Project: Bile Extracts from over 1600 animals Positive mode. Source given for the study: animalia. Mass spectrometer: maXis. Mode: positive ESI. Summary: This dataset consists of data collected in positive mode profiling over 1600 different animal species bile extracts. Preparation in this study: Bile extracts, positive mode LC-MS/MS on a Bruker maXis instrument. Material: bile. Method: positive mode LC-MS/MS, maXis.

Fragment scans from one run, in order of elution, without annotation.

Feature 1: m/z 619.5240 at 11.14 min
158.966 47
250.256 35
262.253 45
263.252 48
264.267 36
270.980 36
291.926 38
393.897 32
477.983 39
539.938 87
539.999 100
558.006 77
563.347 42
619.529 51

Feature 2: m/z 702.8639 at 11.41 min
158.963 26
184.072 13
226.952 100
227.952 6
294.930 6
335.221 6
362.872 4
362.926 7

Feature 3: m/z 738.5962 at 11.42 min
670.608 100
671.611 47
672.614 11

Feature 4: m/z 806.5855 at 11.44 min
670.610 100
671.614 47
672.612 11

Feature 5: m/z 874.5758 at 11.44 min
158.963 100
226.894 5
226.952 90
670.611 38
671.619 17
672.612 7

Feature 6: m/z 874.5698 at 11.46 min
158.964 100
226.951 81
670.608 23
671.614 15

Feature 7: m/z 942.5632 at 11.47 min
158.964 31
226.950 100
294.937 11
670.603 16
671.612 8

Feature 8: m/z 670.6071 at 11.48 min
670.606 100

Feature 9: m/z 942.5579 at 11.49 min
158.963 25
226.950 100
294.934 9
670.611 16
671.612 6

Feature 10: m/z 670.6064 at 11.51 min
670.606 100

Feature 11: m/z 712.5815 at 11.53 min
226.944 5
341.289 5
644.420 6
644.593 100
645.525 13
645.593 65
646.595 12

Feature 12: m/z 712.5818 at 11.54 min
644.510 12
644.595 100
645.478 5
645.598 49
646.605 11

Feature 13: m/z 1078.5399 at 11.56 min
158.961 10
226.951 100
294.940 18
362.928 23
430.923 6
670.605 4
670.630 5

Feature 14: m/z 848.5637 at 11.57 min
158.967 100
198.129 9
226.951 95
227.951 6
360.964 5
644.456 7
644.542 11
644.601 39
645.526 7
645.587 13
670.597 5

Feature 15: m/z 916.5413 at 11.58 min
158.964 23
226.951 100
227.954 8
294.941 10
644.584 15
645.568 5
645.599 10
670.631 4

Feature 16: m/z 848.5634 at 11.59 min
133.981 5
149.142 7
158.964 100
159.970 8
226.950 89
227.947 7
369.121 5
384.955 6
644.528 10
644.589 42
645.596 14

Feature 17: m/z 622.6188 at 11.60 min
250.260 11
252.269 22
264.267 100
265.212 5
265.275 26
282.276 21
283.277 5
289.946 5
393.970 6
413.972 4
421.214 4
476.005 6
477.964 4
540.008 12

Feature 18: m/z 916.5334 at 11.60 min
158.962 35
226.890 7
226.952 100
227.959 6
267.156 4
294.937 14
644.595 15
645.614 9

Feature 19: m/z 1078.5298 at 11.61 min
158.964 20
226.897 8
226.949 100
227.951 4
294.937 21
362.928 23
430.901 6
670.605 4

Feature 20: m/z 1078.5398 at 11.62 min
158.966 13
226.949 100
227.945 5
294.935 16
362.926 16
430.910 7

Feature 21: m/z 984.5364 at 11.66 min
135.006 7
158.964 28
226.900 6
226.950 100
227.933 4
270.978 14
294.946 7
362.930 6
644.511 5
644.598 11
670.620 7

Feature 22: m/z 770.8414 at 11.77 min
158.965 17
226.950 100
294.934 9
335.216 5
362.918 21
430.906 10
703.561 7
704.563 4

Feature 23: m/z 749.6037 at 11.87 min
135.003 16
226.951 15
270.978 17
381.193 10
381.260 100
382.260 20
684.631 11
749.611 75

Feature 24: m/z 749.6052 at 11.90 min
135.003 5
226.949 8
270.970 8
379.246 6
381.259 100
382.267 29
383.264 5
684.614 6
685.615 5
749.601 85

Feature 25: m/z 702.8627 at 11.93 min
158.964 26
184.069 12
226.949 100
227.954 4
335.223 21
336.226 5
337.199 4
362.926 5
430.911 4

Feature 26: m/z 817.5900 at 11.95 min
135.002 24
158.960 5
161.137 4
200.945 6
218.922 7
226.905 8
226.946 22
270.976 21
309.988 5
336.902 5
342.947 4
343.009 5
360.215 5
362.927 7
381.260 52
382.263 13
406.940 5
421.196 5
448.288 4
684.585 7
684.630 13
749.396 5
749.453 6
749.600 100
750.591 35
751.589 12
751.634 9
815.483 5

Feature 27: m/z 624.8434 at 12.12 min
158.962 22
176.065 4
200.953 15
216.925 24
218.912 5
226.951 31
254.274 4
258.024 4
266.292 4
270.918 4
284.302 5
351.968 4
372.955 4
393.943 5
393.980 7
422.239 6
477.965 9
540.004 17
558.028 12
606.619 5
621.884 4
621.929 16
622.030 100
622.939 6
623.032 26

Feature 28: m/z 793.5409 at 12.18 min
146.958 8
146.982 46
158.963 9
184.036 7
184.073 59
185.077 10
192.006 8
200.955 16
216.920 8
218.918 10
226.952 42
294.936 7
336.917 11
453.870 8
522.248 7
542.365 11
542.487 99
543.495 38
544.492 9
658.608 17
659.599 11
666.382 18
666.490 100
667.483 49
668.486 30
725.550 62
726.570 28
727.553 8

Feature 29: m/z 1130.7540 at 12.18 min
158.959 17
226.950 35
243.945 7
252.268 12
262.255 8
264.269 100
265.254 14
265.273 15
282.273 15
294.931 15
362.927 12
430.916 8
515.890 8
566.891 9
612.604 17
628.602 20
630.485 8
630.617 86
631.598 19
631.634 18
666.445 10
725.476 13
725.548 50
726.518 8
726.565 17
1116.792 8
1128.723 39
1130.767 29

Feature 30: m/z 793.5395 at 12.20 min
146.980 27
158.966 18
184.074 9
200.951 6
226.952 49
317.901 8
336.932 10
362.926 15
388.839 8
430.913 7
542.421 18
542.489 72
543.350 6
543.406 7
543.483 23
544.504 6
658.613 7
666.314 8
666.415 25
666.480 100
667.385 6
667.491 38
668.505 8
725.447 6
725.553 78
726.565 28
727.527 7
727.567 7

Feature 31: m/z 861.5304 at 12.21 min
146.982 19
158.965 15
164.918 4
164.988 4
200.956 18
207.996 12
226.886 5
226.951 100
294.942 8
317.908 8
318.889 5
336.926 15
362.921 20
404.865 4
404.916 7
430.892 10
456.839 5
472.896 9
540.885 13
542.489 62
543.495 25
608.848 7
666.478 63
667.484 32
668.488 7
725.560 70
726.561 34
727.557 11

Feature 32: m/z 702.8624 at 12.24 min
158.963 8
184.073 66
185.075 4
226.951 100
227.954 4
294.936 7
362.922 23
430.911 15

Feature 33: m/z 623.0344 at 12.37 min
265.954 5
269.938 7
280.892 5
289.916 7
289.941 7
290.937 5
291.939 7
292.921 6
329.956 8
331.955 13
333.950 9
349.953 6
351.955 9
352.950 6
373.960 5
393.970 34
395.953 6
413.973 13
415.971 6
455.979 24
457.986 8
476.001 23
477.990 45
540.003 100
541.001 13
557.775 5
558.015 37
623.028 76

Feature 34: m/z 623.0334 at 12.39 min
125.993 10
245.936 5
269.939 5
288.910 6
289.938 11
291.941 6
331.953 20
333.946 8
351.956 13
353.951 6
373.956 6
393.973 22
395.965 9
413.972 19
415.917 7
415.971 23
455.977 17
457.984 8
475.993 25
476.991 5
477.989 38
478.971 6
539.911 8
540.008 99
541.010 10
558.021 41
559.030 7
623.035 100

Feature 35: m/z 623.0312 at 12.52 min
125.989 5
204.970 6
269.934 4
274.935 5
287.946 4
289.945 7
290.928 6
309.949 4
329.952 5
331.952 10
351.957 12
353.948 7
373.957 5
391.974 4
393.968 25
413.976 15
415.974 13
455.986 20
457.986 7
475.992 17
477.990 40
478.986 5
539.897 5
540.005 100
541.009 10
558.014 30
559.011 4
623.033 80

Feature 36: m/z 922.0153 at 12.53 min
236.927 4
238.945 4
294.955 4
301.140 10
400.202 4
429.137 4
632.598 4
639.501 5
677.979 5
740.306 4
909.937 5
922.023 100

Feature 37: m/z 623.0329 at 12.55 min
125.993 7
289.941 8
290.928 6
291.939 5
309.953 4
329.958 4
331.955 13
333.958 4
349.965 5
351.961 11
352.942 5
353.956 6
371.967 4
391.974 4
393.971 24
413.979 16
415.973 16
455.988 18
457.986 8
475.994 27
476.999 5
477.988 36
478.989 4
540.005 100
541.012 11
558.017 31
559.025 6
623.029 84

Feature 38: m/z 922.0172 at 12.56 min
294.915 34
301.129 100
302.156 29
327.152 29
622.026 33
643.902 29
663.965 33
676.619 41
704.910 33
736.186 29
759.610 28
790.009 29
791.010 36
821.249 30

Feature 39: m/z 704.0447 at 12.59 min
182.078 5
184.073 100
296.882 5
430.822 5
435.372 5
584.673 5
622.030 11
631.718 6
643.885 15
644.014 79
644.982 12
645.039 7
646.015 6

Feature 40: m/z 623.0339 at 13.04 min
125.994 4
204.974 4
289.942 6
290.926 5
329.961 5
331.955 13
351.959 9
353.952 5
393.970 22
413.974 12
415.977 11
455.988 15
457.984 6
475.995 22
477.988 38
478.988 6
540.007 100
541.008 14
558.019 30
559.017 5
623.033 90

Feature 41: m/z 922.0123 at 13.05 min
223.066 2
656.026 2
922.011 100

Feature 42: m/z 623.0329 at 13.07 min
269.941 6
287.947 5
289.943 7
291.940 5
331.956 14
333.945 5
351.959 9
373.962 4
393.970 24
413.973 15
415.971 14
455.985 22
457.984 7
475.994 27
477.991 45
478.983 6
540.006 100
541.010 15
558.015 33
623.033 91

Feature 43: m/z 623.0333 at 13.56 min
125.992 5
269.938 4
287.949 5
289.943 7
290.929 4
291.941 5
331.955 11
333.949 4
351.957 9
353.954 4
393.970 19
395.973 4
413.976 14
415.971 13
455.990 17
457.981 6
475.995 20
477.987 36
478.980 4
540.005 89
541.007 12
558.018 30
559.016 4
623.032 100

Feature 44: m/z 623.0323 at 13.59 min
269.936 4
289.939 8
290.927 4
331.952 11
351.955 9
353.955 4
393.969 24
395.968 4
413.976 13
415.972 14
455.987 17
457.983 7
475.995 21
477.990 41
478.984 5
540.005 100
541.009 12
558.017 34
559.017 5
623.030 87
